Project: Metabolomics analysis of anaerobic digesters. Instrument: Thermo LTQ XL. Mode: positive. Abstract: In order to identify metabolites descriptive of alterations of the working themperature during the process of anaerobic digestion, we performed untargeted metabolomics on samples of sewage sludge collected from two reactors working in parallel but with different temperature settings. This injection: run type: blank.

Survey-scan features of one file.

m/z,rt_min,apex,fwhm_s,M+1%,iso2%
286.091,9.36,8.4e3,7,-,-
122.964,9.36,7.1e3,22,-,-
325.072,9.37,5.1e4,5,-,-
81.988,9.37,2.9e4,15,-,-
124.095,9.37,1.0e4,8,-,-
324.077,9.37,8.5e3,9,-,-
165.013,9.37,6.5e3,8,-,-
294.929,9.39,1.1e4,28,-,-
196.918,9.40,7.7e3,5,-,-
136.940,9.43,1.4e5,42,-,-
163.132,9.43,8.3e3,6,-,-
186.995,9.43,8.2e3,10,-,-
81.044,9.43,7.5e3,18,-,-
170.128,9.45,9.4e4,21,-,-
81.987,9.45,2.5e4,4,-,-
338.967,9.45,1.3e4,53,-,-
138.938,9.45,1.2e4,25,-,-
104.107,9.45,1.0e4,54,-,-
146.165,9.45,1.0e4,19,-,-
286.092,9.45,9.1e3,10,-,-
164.079,9.46,7.6e3,6,-,-
206.157,9.46,5.6e3,9,-,-
140.001,9.48,1.4e5,13,-,-
158.996,9.48,6.3e4,84,-,-
324.061,9.48,1.3e4,22,-,-
406.202,9.48,1.3e4,12,-,-
77.071,9.48,1.0e4,25,-,-
146.095,9.48,9.3e3,13,-,-
60.044,9.49,3.3e5,14,-,-
219.017,9.49,7.5e4,67,8,-
196.952,9.49,6.8e4,74,-,-
240.999,9.49,2.3e4,8,-,-
286.098,9.49,1.5e4,10,-,-
112.895,9.49,1.4e4,33,-,-
284.085,9.49,1.0e4,13,-,-
267.172,9.49,8.4e3,13,-,-
74.096,9.51,2.3e5,30,-,-
178.125,9.51,6.8e4,33,-,-
326.067,9.51,4.6e4,38,-,-
81.988,9.51,2.7e4,13,-,-
193.145,9.51,1.3e4,9,-,-
83.060,9.51,1.0e4,11,-,-
65.019,9.51,9.8e3,27,-,-
158.986,9.51,8.5e3,13,-,-
172.152,9.51,7.7e3,6,-,-
255.599,9.51,5.3e3,5,-,-
140.002,9.52,1.5e5,8,-,-
354.941,9.54,9.1e3,45,-,-
270.094,9.54,7.1e3,9,-,-
198.950,9.55,6.2e3,10,-,-
130.159,9.57,3.2e5,6,-,-
88.075,9.57,2.1e5,28,-,-
256.973,9.57,2.0e4,30,-,-
324.061,9.57,1.5e4,38,-,-
479.276,9.57,8.7e3,53,-,-
180.987,9.57,6.6e3,7,-,-
164.140,9.60,1.2e4,13,-,-
182.031,9.60,1.0e4,15,-,-
193.143,9.60,9.9e3,21,-,-
139.989,9.60,5.7e3,10,-,-
164.104,9.61,2.6e4,13,-,-
316.985,9.61,1.4e4,38,-,-
610.176,9.61,1.2e4,7,-,-
286.120,9.63,4.9e4,41,-,-
286.044,9.63,9.4e3,25,-,-
151.096,9.63,8.8e3,42,-,-
269.097,9.63,8.7e3,24,-,-
414.321,9.63,8.1e3,20,-,-
463.303,9.63,7.7e3,6,-,-
130.159,9.64,3.3e5,8,-,-
184.045,9.64,1.3e4,37,-,-
199.001,9.64,1.0e4,7,-,-
164.106,9.66,6.0e4,8,-,-
286.106,9.66,5.7e4,19,-,-
289.113,9.66,2.3e4,32,-,-
164.080,9.66,1.3e4,20,-,-
164.140,9.66,1.2e4,19,-,-
324.080,9.66,1.2e4,5,-,-
286.091,9.66,1.1e4,5,-,-
435.251,9.66,8.5e3,25,-,-
286.143,9.66,7.4e3,6,-,-
144.982,9.66,6.3e3,12,-,-
594.206,9.67,9.0e3,9,-,-
466.623,9.69,1.0e4,29,-,-
60.044,9.70,3.1e5,4,-,-
164.114,9.70,4.1e4,4,-,-
164.119,9.70,1.5e4,12,-,-
88.075,9.72,2.2e5,18,-,-
104.992,9.73,5.5e4,51,-,-
286.107,9.73,4.6e4,22,-,-
286.124,9.73,2.6e4,33,-,-
286.183,9.73,1.0e4,24,-,-
306.263,9.73,8.1e3,4,-,-
402.047,9.73,7.0e3,5,-,-
130.057,9.73,6.5e3,5,-,-
218.943,9.75,8.9e3,14,-,-
164.095,9.78,7.2e3,6,-,-
112.896,9.79,1.4e4,8,-,-
310.099,9.79,6.8e3,12,-,-
268.098,9.81,3.9e4,13,-,-
146.093,9.81,2.2e4,6,-,-
553.207,9.81,1.2e4,24,-,-
193.144,9.81,1.0e4,9,-,-
241.528,9.81,9.5e3,21,-,-
198.950,9.81,7.6e3,7,-,-
118.086,9.82,2.6e5,13,-,-
176.139,9.82,1.2e5,10,-,-
158.984,9.82,7.6e3,23,-,-
284.085,9.82,5.5e3,10,-,-
164.106,9.84,5.8e4,9,-,-
164.103,9.84,2.1e4,5,-,-
286.088,9.84,8.6e3,15,-,-
163.132,9.84,6.8e3,7,-,-
165.109,9.85,2.4e5,27,-,-
140.001,9.85,1.5e5,32,-,-
286.106,9.85,5.4e4,15,-,-
98.975,9.85,1.0e4,14,-,-
89.079,9.85,7.1e3,11,-,-
269.106,9.85,6.6e3,6,-,-
119.089,9.87,7.0e3,7,-,-
459.138,9.88,9.5e3,12,-,-
386.073,9.88,9.1e3,7,-,-
270.094,9.88,8.8e3,11,-,-
243.287,9.88,8.1e3,46,-,-
325.073,9.90,7.7e4,33,-,-
326.067,9.90,5.7e4,48,-,-
303.068,9.90,2.9e4,14,-,-
288.117,9.91,3.5e4,30,-,-
479.277,9.91,8.5e3,29,-,-
165.107,9.93,1.6e4,36,-,-
320.094,9.93,1.3e4,14,-,-
165.109,9.96,2.5e5,6,-,-
124.095,9.96,9.7e3,46,-,-
193.144,9.96,9.2e3,11,-,-
176.139,9.97,1.2e5,13,9,-
286.121,9.97,7.3e4,13,24,23
286.107,9.97,6.8e4,12,-,-
263.178,9.97,2.9e4,19,-,-
610.179,9.97,1.3e4,19,-,-
354.942,9.97,9.7e3,7,-,-
100.112,9.97,7.8e3,22,-,-
98.975,9.97,7.4e3,10,-,-
119.089,9.97,7.0e3,4,-,-
268.081,9.97,6.3e3,6,-,-
165.109,10.00,2.6e5,7,-,-
325.072,10.00,8.3e4,7,-,-
286.099,10.02,3.3e4,6,-,-
281.189,10.02,3.1e4,13,-,-
286.129,10.02,2.5e4,29,-,-
324.076,10.03,2.3e4,5,-,-
199.180,10.03,1.5e4,19,-,-
237.944,10.03,1.0e4,14,-,-
269.101,10.05,1.6e4,18,-,-
83.060,10.05,9.9e3,5,-,-
166.116,10.05,6.3e3,12,-,-
123.091,10.06,1.8e5,34,-,-
286.090,10.06,1.9e4,30,-,-
324.062,10.06,1.4e4,20,-,-
286.137,10.06,1.2e4,27,-,-
308.101,10.06,1.2e4,7,-,-
184.045,10.06,8.3e3,13,-,-
451.213,10.06,6.8e3,7,-,-
243.288,10.08,1.1e4,5,-,-
104.107,10.08,1.0e4,33,-,-
290.106,10.08,8.0e3,18,-,-
117.113,10.08,6.9e3,7,-,-
146.099,10.09,1.6e4,14,-,-
166.112,10.11,1.5e4,27,-,-
167.110,10.11,1.2e4,28,-,-
325.072,10.12,8.3e4,4,-,-
458.638,10.12,1.3e4,15,-,-
163.132,10.12,1.0e4,12,-,-
218.943,10.12,6.2e3,8,-,-
297.991,10.14,1.7e4,23,-,-
98.975,10.14,9.0e3,10,-,-
168.122,10.14,7.2e3,8,-,-
130.058,10.14,5.8e3,13,-,-
101.071,10.15,4.4e4,40,-,-
268.098,10.15,2.6e4,11,-,-
267.172,10.15,9.5e3,30,-,-
182.031,10.15,7.1e3,6,-,-
96.921,10.17,1.2e4,24,-,-
119.089,10.17,6.6e3,10,-,-
165.109,10.18,2.5e5,8,-,-
268.096,10.18,5.5e4,7,20,-
288.117,10.18,4.0e4,13,-,-
326.073,10.18,1.2e4,5,-,-
269.106,10.18,1.0e4,4,-,-
326.067,10.20,5.8e4,21,-,-
146.094,10.20,2.3e4,9,-,-
77.071,10.20,9.7e3,26,-,-
255.599,10.21,8.8e3,22,-,-
286.136,10.23,1.2e4,22,-,-
286.120,10.24,5.8e4,12,-,-
286.126,10.24,2.7e4,37,-,-
105.042,10.24,2.0e4,48,-,-
100.112,10.24,9.6e3,13,-,-
311.096,10.24,8.1e3,6,-,-
105.042,10.26,1.9e4,39,-,-
164.140,10.26,1.5e4,10,-,-
